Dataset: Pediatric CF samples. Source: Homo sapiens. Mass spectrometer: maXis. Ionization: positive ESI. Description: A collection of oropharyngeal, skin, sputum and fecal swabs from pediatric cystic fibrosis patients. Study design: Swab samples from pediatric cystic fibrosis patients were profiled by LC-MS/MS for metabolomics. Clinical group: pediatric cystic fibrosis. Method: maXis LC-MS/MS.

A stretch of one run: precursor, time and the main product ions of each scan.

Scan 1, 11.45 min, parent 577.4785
93.069  5 | 99.043  6 | 140.109  5 | 155.963  5 | 165.128  5 | 181.084  4 | 183.100  8 | 199.990  4 | 227.197  58 | 228.198  10 | 235.093  5 | 255.223  5 | 261.108  7 | 261.144  4 | 262.144  6 | 265.248  5 | 277.179  6 | 291.195  9 | 295.224  5 | 296.192  4 | 303.225  5 | 312.300  5 | 319.223  33 | 320.223  4 | 321.240  6 | 322.241  5 | 324.099  6 | 337.106  15 | 338.109  6 | 365.134  12 | 366.136  6 | 517.348  6 | 556.407  4 | 575.380  7 | 575.460  70 | 577.476  100

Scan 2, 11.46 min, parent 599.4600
111.084  7 | 111.118  7 | 133.100  8 | 165.167  8 | 169.117  6 | 173.130  7 | 175.144  7 | 181.162  11 | 201.161  6 | 221.162  8 | 226.949  7 | 233.072  7 | 275.116  7 | 279.235  7 | 283.267  10 | 289.135  6 | 291.118  7 | 295.263  7 | 298.286  7 | 310.277  8 | 315.163  14 | 319.188  7 | 319.219  7 | 337.107  11 | 341.208  10 | 343.220  100 | 344.220  23 | 345.226  13 | 353.302  7 | 365.132  14 | 366.136  6 | 582.454  7 | 596.478  12 | 596.534  6 | 597.506  8 | 599.459  66

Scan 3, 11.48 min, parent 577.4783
177.090  6 | 183.100  5 | 184.893  5 | 189.160  4 | 196.104  6 | 199.146  6 | 227.199  70 | 228.205  13 | 263.123  4 | 319.221  34 | 320.225  20 | 321.238  18 | 322.240  7 | 337.105  19 | 365.135  11 | 366.128  5 | 451.333  4 | 574.427  5 | 575.463  99 | 577.476  100

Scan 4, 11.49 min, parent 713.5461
97.059  8 | 115.080  11 | 140.067  7 | 210.119  7 | 227.228  6 | 233.079  10 | 249.152  7 | 282.199  7 | 283.261  18 | 284.267  6 | 337.103  8 | 345.268  7 | 361.233  6 | 365.117  7 | 367.347  6 | 373.231  7 | 395.371  6 | 397.283  8 | 399.240  9 | 401.228  17 | 403.237  35 | 417.217  7 | 427.254  7 | 429.255  9 | 445.221  7 | 545.362  6 | 611.893  7 | 643.466  14 | 644.479  17 | 645.488  7 | 709.586  26 | 710.600  30 | 711.514  18 | 711.593  12 | 711.785  10 | 713.547  100

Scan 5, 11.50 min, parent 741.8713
115.075  24 | 117.089  44 | 157.124  68 | 159.142  19 | 166.124  16 | 175.132  91 | 215.145  32 | 233.175  100 | 234.176  22 | 273.185  33 | 291.217  39 | 302.205  22 | 309.275  38 | 331.214  24 | 389.251  41 | 409.260  27 | 425.311  19 | 438.285  40 | 438.789  25 | 447.294  63 | 448.296  32 | 467.312  19 | 467.816  24 | 496.326  29 | 505.336  41 | 525.346  21 | 525.848  19 | 545.367  21 | 554.370  15 | 563.373  45 | 621.415  52 | 679.462  74 | 737.505  55 | 738.504  17 | 738.628  17 | 739.595  43

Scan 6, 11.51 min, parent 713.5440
90.976  6 | 100.130  9 | 127.082  7 | 148.118  7 | 189.024  6 | 201.073  7 | 205.085  6 | 223.164  6 | 227.202  10 | 228.201  6 | 229.216  6 | 233.071  9 | 233.175  7 | 251.235  6 | 262.247  6 | 263.232  8 | 282.288  8 | 359.205  6 | 381.214  6 | 384.442  8 | 401.225  17 | 403.243  7 | 427.278  10 | 429.276  13 | 553.434  6 | 563.372  7 | 643.473  18 | 644.450  10 | 693.557  6 | 708.606  7 | 709.619  17 | 710.563  8 | 710.615  8 | 711.488  12 | 711.552  22 | 713.553  100

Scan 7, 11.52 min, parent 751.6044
97.063  2 | 126.056  2 | 133.085  2 | 135.118  2 | 155.067  2 | 177.112  5 | 227.203  7 | 228.145  2 | 228.207  2 | 233.165  2 | 243.175  2 | 251.154  2 | 251.235  2 | 269.245  2 | 283.170  2 | 283.252  2 | 308.268  2 | 309.279  16 | 310.281  13 | 311.287  8 | 312.301  3 | 337.106  3 | 393.354  3 | 411.295  2 | 457.305  2 | 476.056  2 | 493.395  2 | 499.324  2 | 685.498  2 | 747.595  2 | 747.645  3 | 748.597  6 | 749.488  2 | 749.570  4 | 749.634  2 | 751.604  100

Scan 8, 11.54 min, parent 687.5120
277.150  5 | 401.228  100 | 402.232  15 | 403.232  6 | 684.574  4 | 685.507  27 | 687.505  9

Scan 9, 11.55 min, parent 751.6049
117.095  3 | 117.129  1 | 121.067  1 | 136.120  2 | 159.119  1 | 167.116  2 | 173.161  1 | 177.119  2 | 181.121  1 | 193.193  2 | 215.178  1 | 216.922  2 | 219.180  2 | 226.949  2 | 227.203  7 | 251.125  2 | 261.173  2 | 273.164  2 | 289.143  2 | 309.275  16 | 310.284  7 | 311.285  5 | 312.293  2 | 353.268  2 | 357.172  2 | 576.536  2 | 629.454  2 | 643.468  2 | 687.509  1 | 687.558  1 | 719.613  1 | 748.565  2 | 748.612  3 | 749.562  3 | 749.666  3 | 751.602  100

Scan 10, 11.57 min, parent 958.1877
115.071  28 | 117.090  69 | 127.077  22 | 157.122  51 | 159.142  28 | 173.114  26 | 175.134  48 | 217.175  26 | 231.159  29 | 233.172  43 | 244.162  41 | 261.189  23 | 270.200  23 | 274.204  22 | 301.699  23 | 302.205  33 | 328.751  21 | 389.261  32 | 407.293  29 | 447.288  51 | 476.330  24 | 477.318  22 | 505.319  25 | 619.399  27 | 623.430  28 | 679.466  26 | 735.498  44 | 790.590  30 | 793.528  56 | 851.557  26 | 853.585  22 | 953.676  47 | 954.701  33 | 955.705  63 | 956.209  35 | 958.185  100

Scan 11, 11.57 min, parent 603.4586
97.103  6 | 100.112  6 | 101.022  5 | 121.100  5 | 128.081  5 | 163.108  5 | 173.135  4 | 175.111  4 | 179.080  4 | 184.887  4 | 193.119  4 | 198.186  6 | 255.207  4 | 291.157  5 | 302.221  5 | 305.173  6 | 307.194  4 | 308.923  4 | 317.173  10 | 318.167  7 | 319.186  100 | 320.189  12 | 321.231  12 | 337.110  8 | 365.142  16 | 366.141  6 | 380.279  5 | 393.055  4 | 429.298  6 | 461.974  5 | 567.513  7 | 600.450  5 | 601.351  4 | 601.435  9 | 601.477  14 | 603.464  34

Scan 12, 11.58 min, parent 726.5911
90.983  10 | 147.115  13 | 159.075  7 | 181.097  7 | 183.104  10 | 195.102  11 | 195.135  10 | 196.106  10 | 203.174  7 | 217.117  10 | 219.108  7 | 233.171  8 | 241.158  7 | 259.249  8 | 279.157  8 | 280.259  8 | 283.264  11 | 310.241  14 | 332.210  7 | 354.258  9 | 404.271  7 | 411.364  7 | 415.208  9 | 417.221  15 | 440.351  7 | 454.273  8 | 469.288  9 | 496.332  9 | 529.351  8 | 554.871  8 | 570.466  8 | 587.415  7 | 705.475  7 | 723.580  20 | 724.569  17 | 726.589  100

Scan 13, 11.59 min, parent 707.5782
99.081  2 | 158.964  2 | 227.199  5 | 243.096  2 | 251.232  2 | 270.247  3 | 309.275  3 | 310.282  5 | 311.293  7 | 312.297  2 | 338.108  2 | 365.093  2 | 365.136  41 | 366.138  10 | 367.137  2 | 704.517  2 | 705.511  2 | 707.579  100

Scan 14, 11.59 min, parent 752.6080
109.099  5 | 115.077  9 | 133.062  5 | 150.101  4 | 169.093  5 | 191.118  6 | 199.132  4 | 212.892  6 | 226.952  6 | 239.149  5 | 267.155  4 | 269.246  15 | 277.146  4 | 291.189  4 | 292.293  5 | 301.057  4 | 309.274  5 | 310.278  12 | 311.280  9 | 312.304  8 | 361.279  6 | 394.241  5 | 411.362  10 | 419.228  5 | 445.435  6 | 553.852  7 | 679.504  8 | 683.573  5 | 698.441  6 | 740.509  6 | 749.526  6 | 749.584  10 | 750.500  5 | 750.595  6 | 750.627  7 | 752.610  100

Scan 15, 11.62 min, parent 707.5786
227.202  8 | 309.277  5 | 310.286  5 | 311.289  15 | 312.297  4 | 365.133  49 | 366.140  10 | 703.506  2 | 707.580  100

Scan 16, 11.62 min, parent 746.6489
175.136  6 | 309.277  100 | 310.278  23 | 311.293  8 | 351.224  5 | 380.750  6 | 389.245  6 | 409.265  9 | 438.286  8 | 447.290  7 | 467.312  6 | 554.873  4 | 563.376  4 | 583.887  7 | 621.417  4 | 676.589  9 | 677.582  5 | 679.460  7 | 680.459  5 | 743.560  5 | 744.511  5 | 744.837  30 | 746.639  8

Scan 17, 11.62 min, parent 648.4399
117.092  8 | 175.131  5 | 291.215  5 | 337.103  100 | 338.108  14 | 369.223  5 | 389.250  5 | 438.284  5 | 447.290  6 | 467.308  5 | 505.334  6 | 506.343  5 | 563.376  5 | 621.416  7 | 645.469  13 | 646.461  5 | 648.439  15

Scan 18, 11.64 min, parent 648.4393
117.091  6 | 175.133  7 | 233.170  7 | 337.104  100 | 338.109  11 | 371.242  5 | 438.289  4 | 447.288  12 | 467.306  6 | 503.312  5 | 505.340  4 | 553.359  5 | 563.372  5 | 621.418  7 | 645.471  11 | 646.470  6 | 648.434  17

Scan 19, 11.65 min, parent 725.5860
147.048  5 | 150.136  8 | 156.119  7 | 159.116  6 | 177.118  5 | 197.115  6 | 209.120  6 | 221.115  6 | 227.205  5 | 261.076  5 | 261.142  6 | 262.248  7 | 277.139  7 | 280.268  6 | 283.265  8 | 285.256  6 | 299.264  6 | 385.243  7 | 391.214  5 | 401.227  7 | 409.262  8 | 411.213  5 | 412.358  5 | 415.206  5 | 435.363  6 | 447.291  5 | 467.291  6 | 545.374  5 | 554.377  6 | 599.452  13 | 600.461  6 | 648.454  8 | 722.571  8 | 723.489  5 | 723.567  24 | 725.585  100

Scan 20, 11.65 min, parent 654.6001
262.255  10 | 263.246  5 | 309.275  50 | 337.102  100 | 338.105  28 | 339.111  6 | 599.460  5 | 636.596  7

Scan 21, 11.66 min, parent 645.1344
99.082  14 | 115.077  16 | 117.091  97 | 157.121  34 | 175.132  100 | 186.124  38 | 215.139  27 | 233.174  79 | 243.160  17 | 291.213  25 | 331.210  20 | 371.235  20 | 380.242  43 | 387.230  21 | 389.244  64 | 390.252  18 | 409.263  15 | 409.772  13 | 438.283  19 | 438.789  21 | 445.274  33 | 447.291  79 | 448.292  19 | 497.330  14 | 505.331  82 | 506.335  19 | 561.367  22 | 563.376  55 | 564.382  23 | 583.388  13 | 619.402  22 | 621.416  82 | 622.422  18 | 642.466  14 | 643.476  33

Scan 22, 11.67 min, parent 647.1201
99.084  10 | 117.089  34 | 118.090  11 | 157.122  16 | 166.129  10 | 175.131  42 | 215.145  10 | 233.175  29 | 244.163  11 | 283.268  11 | 291.215  13 | 313.191  17 | 331.204  12 | 337.101  100 | 349.253  11 | 351.725  9 | 371.238  10 | 380.254  11 | 387.231  15 | 389.248  32 | 390.253  17 | 409.264  9 | 438.284  13 | 445.273  12 | 447.292  52 | 448.291  16 | 503.311  13 | 505.333  39 | 506.335  15 | 561.359  11 | 563.368  25 | 564.379  18 | 621.416  36 | 622.419  15 | 644.483  12 | 645.460  15

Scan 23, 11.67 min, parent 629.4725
283.261  100 | 284.264  6 | 317.170  72 | 318.175  6 | 345.206  5 | 447.288  4 | 505.335  4 | 626.493  5 | 629.471  23

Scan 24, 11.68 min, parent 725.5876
100.112  5 | 127.082  5 | 154.095  6 | 164.924  5 | 185.136  6 | 219.144  6 | 221.151  7 | 227.200  10 | 233.221  5 | 239.143  5 | 243.091  4 | 245.143  5 | 245.201  6 | 255.226  5 | 261.112  4 | 283.259  9 | 284.260  6 | 307.161  5 | 337.106  5 | 359.213  10 | 387.282  5 | 411.279  5 | 413.267  5 | 413.308  5 | 417.239  6 | 496.331  5 | 545.372  5 | 558.487  5 | 599.467  4 | 599.492  4 | 654.561  6 | 662.532  4 | 722.597  9 | 723.342  6 | 723.568  38 | 725.585  100

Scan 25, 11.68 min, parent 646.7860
99.082  22 | 108.085  20 | 115.075  35 | 117.090  80 | 157.121  27 | 159.136  16 | 175.132  70 | 186.123  21 | 215.161  16 | 233.174  63 | 234.172  17 | 244.158  28 | 273.184  19 | 331.209  24 | 337.102  76 | 351.219  17 | 380.240  24 | 380.751  18 | 389.248  78 | 390.256  19 | 409.263  18 | 438.285  26 | 445.271  32 | 447.294  100 | 448.292  33 | 467.310  31 | 496.823  15 | 503.319  24 | 505.334  93 | 506.342  21 | 561.359  17 | 563.372  58 | 564.379  22 | 621.416  57 | 622.422  16 | 644.490  18

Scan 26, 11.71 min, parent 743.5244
115.077  67 | 117.091  63 | 118.094  24 | 157.124  56 | 175.133  100 | 215.149  25 | 233.172  97 | 244.166  38 | 273.190  33 | 291.213  33 | 302.208  22 | 309.277  29 | 380.244  24 | 389.250  41 | 409.262  41 | 438.283  41 | 447.292  64 | 467.310  36 | 496.325  29 | 496.826  35 | 505.332  56 | 525.352  30 | 554.366  22 | 554.876  24 | 563.375  57 | 564.383  26 | 583.397  26 | 621.417  90 | 676.585  34 | 677.582  32 | 679.459  66 | 680.450  25 | 737.500  67 | 738.499  28 | 741.567  52 | 743.525  29

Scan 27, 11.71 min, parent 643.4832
99.080  25 | 115.076  49 | 117.090  52 | 157.122  25 | 158.125  12 | 175.132  80 | 176.133  14 | 186.122  23 | 197.113  25 | 233.174  100 | 273.191  20 | 291.216  31 | 302.202  12 | 331.208  20 | 371.238  12 | 389.252  57 | 390.253  18 | 409.771  14 | 437.280  13 | 438.286  21 | 445.276  22 | 447.289  65 | 467.305  14 | 487.329  14 | 496.829  12 | 503.317  19 | 505.330  58 | 506.337  22 | 561.354  12 | 563.377  73 | 564.377  16 | 621.417  49 | 622.421  15 | 641.482  13 | 641.555  13 | 643.487  25

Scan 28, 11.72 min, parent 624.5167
117.092  27 | 153.094  47 | 157.121  13 | 163.111  18 | 165.092  41 | 167.105  40 | 175.146  15 | 183.100  48 | 195.100  40 | 197.108  15 | 209.118  49 | 211.096  18 | 211.119  13 | 213.111  68 | 226.955  13 | 227.199  35 | 228.202  57 | 229.207  14 | 235.174  29 | 259.180  27 | 277.182  100 | 283.170  22 | 295.191  39 | 309.169  13 | 323.254  13 | 343.220  15 | 397.291  13 | 438.795  14 | 554.369  13 | 558.472  16 | 563.382  17 | 620.518  13 | 621.404  19 | 621.543  50 | 622.412  15 | 622.542  31

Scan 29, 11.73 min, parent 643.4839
99.081  12 | 115.076  40 | 117.091  74 | 137.105  16 | 157.121  25 | 159.137  14 | 175.133  65 | 186.124  33 | 215.144  17 | 233.173  90 | 247.828  12 | 255.157  14 | 273.182  13 | 291.214  28 | 292.221  13 | 313.201  17 | 331.209  22 | 349.254  24 | 371.236  17 | 380.249  23 | 389.248  70 | 409.271  25 | 438.285  15 | 445.279  17 | 447.291  100 | 448.291  22 | 467.304  17 | 467.811  19 | 496.331  15 | 503.314  14 | 505.334  78 | 506.341  19 | 563.373  66 | 564.377  15 | 621.418  54 | 643.490  23

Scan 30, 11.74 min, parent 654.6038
177.112  4 | 183.096  4 | 262.252  20 | 309.277  95 | 310.284  5 | 337.103  100 | 338.106  32 | 339.110  7 | 636.581  8 | 637.597  6 | 651.557  4

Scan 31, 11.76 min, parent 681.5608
283.261  4 | 284.265  7 | 337.102  25 | 338.106  7 | 361.233  5 | 362.238  3 | 365.135  58 | 366.136  13 | 367.145  3 | 401.227  10 | 679.550  3 | 681.561  100

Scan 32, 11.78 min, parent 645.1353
101.095  12 | 108.084  13 | 115.075  26 | 117.091  79 | 157.122  40 | 166.125  15 | 175.132  88 | 186.122  43 | 206.138  12 | 215.147  30 | 233.175  60 | 234.176  13 | 244.164  15 | 273.186  29 | 291.215  31 | 313.195  26 | 331.210  25 | 349.255  12 | 371.236  13 | 380.245  18 | 389.249  67 | 409.265  25 | 410.270  12 | 438.286  31 | 438.788  13 | 447.293  100 | 448.292  25 | 467.306  26 | 467.810  14 | 496.833  14 | 505.333  66 | 506.338  31 | 563.376  81 | 564.379  27 | 621.415  61 | 622.416  24

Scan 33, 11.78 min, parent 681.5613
223.133  3 | 267.155  3 | 279.155  3 | 283.262  4 | 284.266  7 | 297.165  3 | 337.103  35 | 338.105  7 | 362.245  3 | 365.135  62 | 366.136  18 | 367.140  4 | 401.227  12 | 679.545  4 | 681.561  100

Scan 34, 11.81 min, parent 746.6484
233.176  9 | 273.183  12 | 309.278  83 | 310.281  20 | 337.062  9 | 337.099  33 | 338.107  13 | 351.227  16 | 371.241  17 | 380.240  32 | 380.750  15 | 389.244  10 | 409.266  22 | 409.763  14 | 438.286  22 | 438.786  19 | 447.289  22 | 467.321  10 | 496.327  34 | 496.826  14 | 497.330  15 | 505.326  14 | 506.338  10 | 525.837  12 | 526.368  9 | 545.372  10 | 563.374  9 | 583.393  10 | 612.421  10 | 621.423  11 | 676.580  14 | 719.492  10 | 737.505  17 | 738.509  10 | 743.610  11 | 744.844  100

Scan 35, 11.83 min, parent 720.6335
89.062  5 | 117.089  8 | 119.085  4 | 147.072  4 | 147.115  6 | 155.108  4 | 165.125  6 | 170.090  5 | 197.224  7 | 224.170  4 | 233.174  10 | 255.236  7 | 283.261  100 | 284.268  21 | 297.283  6 | 307.266  4 | 308.261  4 | 337.102  6 | 377.242  6 | 411.278  4 | 447.254  4 | 463.312  4 | 465.323  4 | 649.100  6 | 717.570  4 | 718.541  8

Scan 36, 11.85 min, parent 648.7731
117.089  14 | 157.104  7 | 157.119  7 | 175.132  17 | 186.122  19 | 206.137  7 | 215.147  10 | 233.174  19 | 244.165  11 | 273.185  16 | 313.202  10 | 331.210  9 | 337.103  100 | 338.105  9 | 351.224  8 | 371.240  13 | 380.245  16 | 389.249  29 | 409.268  12 | 429.279  7 | 438.289  17 | 438.788  12 | 445.273  7 | 447.290  33 | 448.294  15 | 467.307  12 | 467.812  12 | 496.323  13 | 505.329  22 | 525.348  7 | 563.375  28 | 564.373  8 | 621.413  18 | 622.423  9 | 623.422  7 | 648.774  53

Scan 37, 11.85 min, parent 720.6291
109.099  6 | 135.116  6 | 145.099  6 | 155.114  5 | 157.092  5 | 173.101  5 | 175.128  5 | 183.098  5 | 203.177  5 | 215.144  5 | 227.235  9 | 263.235  5 | 269.225  5 | 281.246  9 | 283.262  100 | 284.262  10 | 285.262  5 | 298.214  5 | 307.261  7 | 309.276  5 | 316.133  6 | 323.296  6 | 351.221  7 | 351.304  6 | 355.939  5 | 395.328  5 | 412.297  5 | 433.291  5 | 435.279  10 | 481.847  5 | 555.374  5 | 648.766  8 | 699.572  5 | 717.507  9 | 717.543  10 | 718.519  12

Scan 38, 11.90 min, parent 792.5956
99.080  3 | 113.134  4 | 117.089  6 | 146.118  6 | 155.077  3 | 157.133  3 | 175.146  4 | 177.114  13 | 189.116  4 | 233.171  4 | 245.164  3 | 249.147  5 | 275.219  4 | 280.234  3 | 283.254  4 | 284.263  5 | 309.284  4 | 350.263  4 | 356.888  3 | 386.919  3 | 409.276  4 | 465.366  4 | 493.377  3 | 505.344  6 | 506.486  3 | 513.373  3 | 514.320  4 | 714.115  4 | 723.520  3 | 737.506  6 | 738.500  4 | 755.193  3 | 787.588  4 | 789.554  8 | 790.583  4 | 792.600  100

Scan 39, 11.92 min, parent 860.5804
115.077  8 | 127.111  7 | 131.104  5 | 139.109  6 | 143.108  6 | 165.128  7 | 168.141  5 | 175.136  8 | 190.164  6 | 201.167  8 | 207.138  6 | 221.157  7 | 225.164  8 | 236.152  6 | 239.168  9 | 279.248  5 | 295.155  6 | 317.250  6 | 362.279  6 | 425.335  7 | 525.430  6 | 539.400  8 | 546.350  5 | 634.107  5 | 663.604  9 | 664.616  5 | 735.587  5 | 763.576  7 | 789.584  6 | 792.595  100 | 793.595  45 | 794.591  17 | 804.212  5 | 856.659  7 | 857.619  11 | 857.701  12

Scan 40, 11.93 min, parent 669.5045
97.061  8 | 100.118  10 | 120.090  8 | 121.102  8 | 131.072  10 | 149.095  9 | 155.966  10 | 165.093  7 | 218.165  9 | 223.164  7 | 264.177  8 | 325.202  27 | 327.222  13 | 331.226  7 | 359.187  8 | 359.217  10 | 365.138  21 | 366.137  7 | 380.442  7 | 385.236  100 | 385.385  7 | 386.236  19 | 388.245  10 | 442.318  10 | 456.358  8 | 648.103  46 | 648.438  13 | 648.771  33 | 649.116  12 | 649.770  8 | 665.553  12 | 666.559  53 | 666.770  18 | 667.129  16 | 667.547  27 | 669.498  50
